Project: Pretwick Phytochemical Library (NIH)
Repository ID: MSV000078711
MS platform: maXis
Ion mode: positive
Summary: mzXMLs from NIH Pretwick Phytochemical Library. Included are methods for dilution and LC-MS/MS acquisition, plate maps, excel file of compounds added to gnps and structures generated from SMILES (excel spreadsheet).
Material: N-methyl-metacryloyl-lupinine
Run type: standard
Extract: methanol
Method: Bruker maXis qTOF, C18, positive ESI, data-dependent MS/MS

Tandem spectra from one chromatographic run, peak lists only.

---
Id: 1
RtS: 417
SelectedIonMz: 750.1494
mz_values: [129.992, 209.136, 210.130, 320.870, 336.924, 347.101, 373.261, 385.269, 417.968, 464.263, 481.955, 533.871, 581.365, 639.808, 653.316, 693.344, 695.362, 709.380, 710.384, 711.008, 711.383, 712.366]
intensity_values: [0.16, 0.16, 0.15, 0.17, 0.17, 0.15, 0.18, 0.15, 0.16, 0.18, 0.16, 0.16, 0.17, 0.16, 0.15, 0.17, 0.18, 1.00, 0.34, 0.15, 0.72, 0.23]

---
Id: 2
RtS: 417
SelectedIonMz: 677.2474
mz_values: [103.007, 133.980, 134.998, 158.962, 162.934, 226.948, 249.149, 249.920, 250.865, 267.759, 354.845, 360.442, 361.300, 371.157, 384.375, 385.816, 424.143, 518.844, 537.401, 539.406, 600.514, 650.160]
intensity_values: [0.67, 0.58, 0.51, 0.38, 0.49, 0.58, 0.37, 0.36, 0.47, 0.41, 0.53, 0.48, 0.53, 0.44, 0.47, 0.62, 0.73, 0.53, 1.00, 0.49, 0.44, 0.53]

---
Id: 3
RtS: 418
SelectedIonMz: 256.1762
mz_values: [98.066, 98.088, 102.090, 108.086, 114.093, 116.106, 126.967, 129.070, 144.131, 150.137, 161.995, 170.114, 185.097, 186.192, 195.104, 199.847, 200.202, 201.157, 210.101, 220.113, 224.755, 249.151]
intensity_values: [0.72, 0.70, 1.00, 0.64, 0.44, 0.56, 0.62, 0.69, 0.41, 0.75, 0.48, 0.64, 0.22, 0.61, 0.45, 0.64, 0.56, 0.22, 0.36, 0.67, 0.56, 0.08]

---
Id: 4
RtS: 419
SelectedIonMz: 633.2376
mz_values: [102.076, 135.007, 158.955, 184.885, 185.894, 226.948, 226.990, 244.132, 247.165, 255.227, 326.172, 355.287, 361.784, 381.298, 413.730, 439.298, 521.571, 529.066, 557.364, 587.219, 611.705, 623.109]
intensity_values: [0.98, 0.91, 0.84, 0.55, 0.57, 0.84, 0.62, 1.00, 0.64, 0.52, 0.61, 0.70, 0.70, 0.55, 0.66, 0.71, 0.41, 0.41, 0.61, 0.57, 0.43, 0.46]

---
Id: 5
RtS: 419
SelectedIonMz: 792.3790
mz_values: [96.946, 158.972, 197.088, 226.951, 275.146, 317.957, 355.790, 375.826, 387.216, 454.176, 486.163, 494.275, 517.321, 536.642, 537.390, 538.397, 538.737, 539.398, 539.463, 540.395, 542.509, 749.452]
intensity_values: [0.05, 0.05, 0.06, 0.06, 0.05, 0.07, 0.05, 0.06, 0.06, 0.06, 0.05, 0.05, 0.06, 0.04, 1.00, 0.31, 0.05, 0.19, 0.06, 0.04, 0.05, 0.05]

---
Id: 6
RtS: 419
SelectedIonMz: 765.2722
mz_values: [139.911, 143.012, 158.964, 200.030, 217.924, 226.957, 250.178, 282.942, 300.291, 302.907, 303.951, 313.846, 329.209, 346.789, 367.801, 371.162, 373.245, 389.165, 401.172, 538.406, 642.938, 686.752]
intensity_values: [0.71, 0.68, 0.75, 0.68, 0.61, 0.84, 0.80, 0.57, 0.73, 0.77, 0.62, 0.71, 0.62, 0.61, 0.62, 1.00, 0.79, 0.66, 0.68, 0.64, 0.59, 0.96]

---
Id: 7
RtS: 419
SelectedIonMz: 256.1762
mz_values: [95.086, 102.089, 114.964, 128.057, 139.994, 144.131, 172.174, 173.031, 179.153, 183.090, 186.186, 200.204, 201.073, 214.215, 225.143]
intensity_values: [0.66, 0.65, 0.91, 0.94, 0.88, 0.66, 0.66, 0.58, 0.46, 0.48, 1.00, 0.82, 0.68, 0.46, 0.60]

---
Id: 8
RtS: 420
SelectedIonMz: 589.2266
mz_values: [137.136, 227.122, 238.930, 256.280, 262.902, 284.028, 310.194, 315.128, 337.114, 339.148, 342.083, 361.266, 393.207, 404.060, 411.362, 480.724, 513.323, 535.684, 556.853, 587.196, 587.364, 587.432]
intensity_values: [0.67, 1.00, 0.93, 0.67, 0.44, 0.78, 0.52, 0.52, 0.50, 0.76, 0.67, 0.70, 0.83, 0.56, 0.50, 0.39, 0.57, 0.43, 0.83, 0.57, 0.56, 0.94]

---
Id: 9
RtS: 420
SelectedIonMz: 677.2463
mz_values: [184.883, 311.183, 326.830, 351.243, 371.019, 445.279, 471.098, 507.495, 514.130, 537.379, 539.398, 589.411, 592.421, 617.844, 618.289, 622.875, 633.901, 673.481, 673.982, 674.493, 675.383, 675.450]
intensity_values: [0.54, 0.70, 0.81, 0.58, 0.52, 0.61, 0.54, 0.66, 0.52, 1.00, 0.72, 0.73, 0.66, 0.49, 0.54, 0.51, 0.49, 0.55, 0.66, 0.57, 0.72, 0.54]

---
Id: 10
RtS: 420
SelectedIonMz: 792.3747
mz_values: [96.135, 162.933, 242.983, 277.176, 288.159, 371.160, 371.187, 371.786, 404.832, 472.767, 496.867, 500.303, 530.752, 537.393, 538.390, 538.449, 539.394, 541.318, 572.978, 597.090, 712.377, 721.500]
intensity_values: [0.15, 0.19, 0.16, 0.15, 0.15, 0.18, 0.17, 0.15, 0.14, 0.14, 0.15, 0.12, 0.13, 1.00, 0.49, 0.22, 0.16, 0.13, 0.17, 0.12, 0.13, 0.13]

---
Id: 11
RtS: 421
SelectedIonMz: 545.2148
mz_values: [135.000, 208.768, 217.064, 229.971, 254.957, 296.896, 342.249, 349.184, 350.181, 365.119, 365.328, 387.255, 391.257, 407.226, 429.141, 430.883, 466.311, 536.365, 543.418]
intensity_values: [0.83, 0.10, 1.00, 0.67, 0.56, 0.42, 0.77, 0.37, 0.65, 0.27, 0.10, 0.48, 0.65, 0.48, 0.50, 0.62, 0.69, 0.31, 0.31]

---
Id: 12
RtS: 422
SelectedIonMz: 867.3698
mz_values: [226.947, 254.925, 260.931, 263.122, 299.185, 320.870, 332.006, 346.793, 350.285, 364.393, 369.215, 443.207, 483.757, 511.934, 536.356, 537.269, 537.393, 537.482, 538.394, 539.388, 540.400, 583.459]
intensity_values: [0.10, 0.06, 0.06, 0.05, 0.05, 0.06, 0.06, 0.06, 0.06, 0.07, 0.08, 0.06, 0.05, 0.05, 0.06, 0.05, 1.00, 0.06, 0.38, 0.13, 0.06, 0.07]

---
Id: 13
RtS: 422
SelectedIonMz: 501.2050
mz_values: [158.020, 158.964, 183.047, 184.888, 217.100, 223.067, 252.873, 302.824, 303.174, 306.043, 324.104, 343.155, 385.651, 395.132, 397.343, 433.216, 437.856, 440.174, 479.180, 487.889, 497.333, 499.666]
intensity_values: [0.79, 0.44, 0.39, 0.47, 0.88, 0.56, 0.65, 0.79, 0.56, 0.81, 0.61, 0.42, 1.00, 0.51, 0.42, 0.51, 0.75, 0.40, 0.61, 0.81, 0.49, 0.68]

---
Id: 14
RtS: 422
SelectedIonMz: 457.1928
mz_values: [109.102, 129.990, 144.959, 195.154, 211.190, 215.125, 222.983, 252.048, 255.097, 260.240, 261.143, 272.735, 282.327, 288.926, 339.321, 352.064, 389.731, 427.794, 440.045, 444.389, 455.316, 455.683]
intensity_values: [0.85, 0.81, 0.52, 0.98, 0.72, 0.81, 0.80, 0.61, 0.59, 1.00, 0.52, 0.52, 0.46, 0.69, 0.57, 0.70, 0.70, 0.76, 0.63, 0.65, 0.81, 0.69]

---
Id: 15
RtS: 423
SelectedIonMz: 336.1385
mz_values: [97.054, 107.047, 107.070, 109.103, 110.098, 123.077, 134.058, 135.007, 136.075, 136.098, 137.119, 150.089, 152.106, 156.129, 165.091, 178.123, 194.079, 195.090, 224.126, 225.128, 226.135, 252.902]
intensity_values: [0.07, 0.07, 0.06, 0.12, 0.12, 0.08, 0.06, 0.09, 0.06, 0.08, 0.08, 0.26, 0.13, 0.07, 0.08, 0.07, 0.09, 0.17, 1.00, 0.21, 0.08, 0.06]

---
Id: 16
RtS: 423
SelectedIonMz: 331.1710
mz_values: [212.073, 224.120, 224.141, 227.203, 240.273, 269.121, 271.150, 276.834, 286.846, 329.212]
intensity_values: [0.35, 0.37, 0.18, 0.36, 1.00, 0.33, 0.39, 0.04, 0.26, 0.28]

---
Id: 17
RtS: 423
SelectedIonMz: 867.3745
mz_values: [132.984, 217.146, 220.069, 226.948, 236.102, 261.066, 264.971, 289.132, 317.861, 355.276, 357.150, 369.227, 373.238, 422.324, 465.838, 479.864, 524.439, 537.395, 538.397, 539.388, 667.209, 754.730]
intensity_values: [0.11, 0.10, 0.12, 0.11, 0.12, 0.10, 0.11, 0.09, 0.12, 0.10, 0.11, 0.11, 0.11, 0.11, 0.16, 0.12, 0.12, 1.00, 0.66, 0.14, 0.12, 0.10]

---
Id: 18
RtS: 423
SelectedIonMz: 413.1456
mz_values: [107.966, 110.037, 131.093, 217.105, 251.041, 297.291, 297.813, 301.907, 366.025, 371.164, 377.386, 385.311, 396.387, 405.217]
intensity_values: [0.83, 0.62, 0.90, 1.00, 0.50, 0.24, 0.19, 0.69, 0.69, 0.64, 0.52, 0.83, 0.81, 0.48]

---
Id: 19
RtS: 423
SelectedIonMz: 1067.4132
mz_values: [242.915, 282.952, 302.807, 307.040, 315.135, 327.236, 372.788, 376.853, 384.261, 384.772, 392.841, 439.899, 449.869, 538.419, 552.395, 553.366, 553.412, 555.274, 555.379, 556.261, 600.231, 668.660]
intensity_values: [0.34, 0.30, 0.32, 0.29, 0.30, 0.35, 0.39, 0.37, 0.32, 0.33, 0.41, 0.31, 0.41, 0.35, 0.71, 1.00, 0.50, 0.51, 0.59, 0.33, 0.34, 0.46]

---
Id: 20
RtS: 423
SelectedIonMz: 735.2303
mz_values: [109.060, 189.096, 234.082, 279.152, 282.952, 289.915, 322.119, 332.177, 332.881, 347.969, 357.150, 360.887, 406.744, 407.270, 537.387, 599.266, 664.949, 665.545, 715.408, 717.043, 726.421, 733.521]
intensity_values: [0.98, 0.98, 0.93, 0.79, 0.86, 0.86, 0.74, 0.79, 0.81, 0.83, 1.00, 0.90, 0.90, 0.81, 0.83, 1.00, 0.83, 0.95, 0.93, 0.79, 0.74, 0.90]

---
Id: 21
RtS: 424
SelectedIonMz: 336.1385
mz_values: [108.080, 109.066, 109.103, 110.964, 121.030, 129.068, 133.078, 137.093, 137.117, 149.081, 150.092, 164.120, 165.976, 178.116, 180.076, 192.119, 194.079, 195.088, 196.106, 224.129, 225.131, 226.142]
intensity_values: [0.07, 0.11, 0.07, 0.06, 0.05, 0.05, 0.05, 0.05, 0.05, 0.07, 0.12, 0.05, 0.05, 0.06, 0.06, 0.05, 0.10, 0.24, 0.07, 1.00, 0.09, 0.09]

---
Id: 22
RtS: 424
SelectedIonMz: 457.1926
mz_values: [133.111, 209.148, 217.041, 343.222, 355.145, 363.407, 372.174, 378.374, 380.906, 393.208, 393.244, 404.397, 439.069, 443.836, 444.860, 455.319]
intensity_values: [0.94, 1.00, 0.56, 0.54, 0.38, 0.56, 0.81, 0.48, 0.21, 0.67, 0.85, 0.92, 0.73, 0.33, 0.31, 0.81]

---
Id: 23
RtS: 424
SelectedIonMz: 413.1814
mz_values: [176.037, 177.039, 185.084, 191.105, 201.991, 232.960, 276.896, 278.770, 397.292, 411.302]
intensity_values: [0.86, 0.70, 0.75, 0.98, 1.00, 0.20, 0.68, 0.52, 0.59, 0.84]

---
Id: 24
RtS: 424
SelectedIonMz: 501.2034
mz_values: [107.964, 134.945, 141.141, 172.997, 203.990, 226.855, 230.186, 237.103, 237.969, 241.061, 267.124, 307.274, 317.163, 328.812, 331.325, 357.143, 369.346, 404.777, 456.760, 481.296, 490.725, 499.387]
intensity_values: [0.73, 0.08, 0.45, 0.80, 0.73, 0.47, 0.40, 0.45, 0.47, 0.62, 0.72, 0.08, 0.45, 0.65, 1.00, 0.53, 0.25, 0.08, 0.80, 0.65, 0.17, 0.88]

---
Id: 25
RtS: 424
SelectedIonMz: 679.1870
mz_values: [115.067, 135.000, 197.978, 203.905, 214.096, 222.031, 254.817, 371.153, 392.404, 397.264, 434.855, 458.812, 468.127, 473.239, 482.904, 530.616, 537.397, 538.399, 579.467, 615.868, 634.413, 677.485]
intensity_values: [0.66, 0.45, 0.52, 0.57, 0.58, 0.53, 0.52, 0.48, 0.44, 0.45, 0.49, 0.49, 0.44, 0.51, 0.64, 0.64, 1.00, 0.44, 0.48, 0.51, 0.53, 0.80]

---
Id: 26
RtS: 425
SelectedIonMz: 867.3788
mz_values: [138.901, 184.889, 254.040, 271.085, 311.679, 325.917, 354.272, 362.899, 370.816, 379.846, 401.109, 436.512, 457.985, 535.348, 537.389, 538.388, 539.390, 585.707, 719.044, 775.802, 804.456, 865.434]
intensity_values: [0.39, 0.45, 0.41, 0.37, 0.35, 0.44, 0.35, 0.44, 0.47, 0.39, 0.40, 0.41, 0.47, 0.52, 1.00, 0.69, 0.55, 0.45, 0.38, 0.42, 0.35, 0.35]

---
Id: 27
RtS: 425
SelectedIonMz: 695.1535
mz_values: [163.168, 173.160, 174.059, 177.111, 184.887, 226.945, 269.867, 288.923, 289.160, 311.297, 336.256, 359.917, 372.243, 411.286, 413.266, 414.201, 449.173, 601.115, 689.609, 692.377, 692.471, 693.482]
intensity_values: [0.34, 0.42, 0.41, 0.44, 0.37, 0.44, 0.34, 0.35, 0.38, 0.62, 0.32, 0.34, 0.32, 0.34, 1.00, 0.32, 0.32, 0.47, 0.39, 0.35, 0.53, 0.36]

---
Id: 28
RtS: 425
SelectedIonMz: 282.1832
mz_values: [97.105, 98.105, 100.076, 105.068, 107.089, 111.080, 111.119, 114.089, 114.125, 121.100, 123.120, 125.106, 134.111, 148.118, 149.131, 165.162, 168.181, 209.183, 228.910, 238.242, 240.266, 242.237]
intensity_values: [0.46, 0.42, 0.57, 0.76, 0.89, 0.82, 0.39, 0.38, 0.39, 1.00, 0.65, 0.45, 0.39, 0.72, 0.99, 0.40, 0.39, 0.37, 0.49, 0.37, 0.99, 0.40]

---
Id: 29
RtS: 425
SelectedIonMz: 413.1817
mz_values: [107.089, 111.074, 131.168, 144.100, 173.965, 176.907, 191.028, 200.098, 217.080, 233.176, 354.776, 411.036]
intensity_values: [0.82, 0.91, 0.89, 0.93, 1.00, 0.62, 0.76, 0.51, 0.96, 0.87, 0.11, 0.44]

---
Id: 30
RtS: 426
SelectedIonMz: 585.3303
mz_values: [130.886, 212.930, 223.228, 229.139, 236.112, 243.089, 243.950, 283.254, 301.131, 302.144, 303.151, 304.261, 304.344, 305.066, 305.264, 306.267, 371.154, 448.343, 511.391, 517.332, 521.250, 582.912]
intensity_values: [0.10, 0.08, 0.05, 0.08, 0.08, 0.08, 0.08, 0.05, 0.10, 0.08, 0.07, 1.00, 0.05, 0.07, 0.26, 0.06, 0.07, 0.07, 0.05, 0.09, 0.05, 0.06]
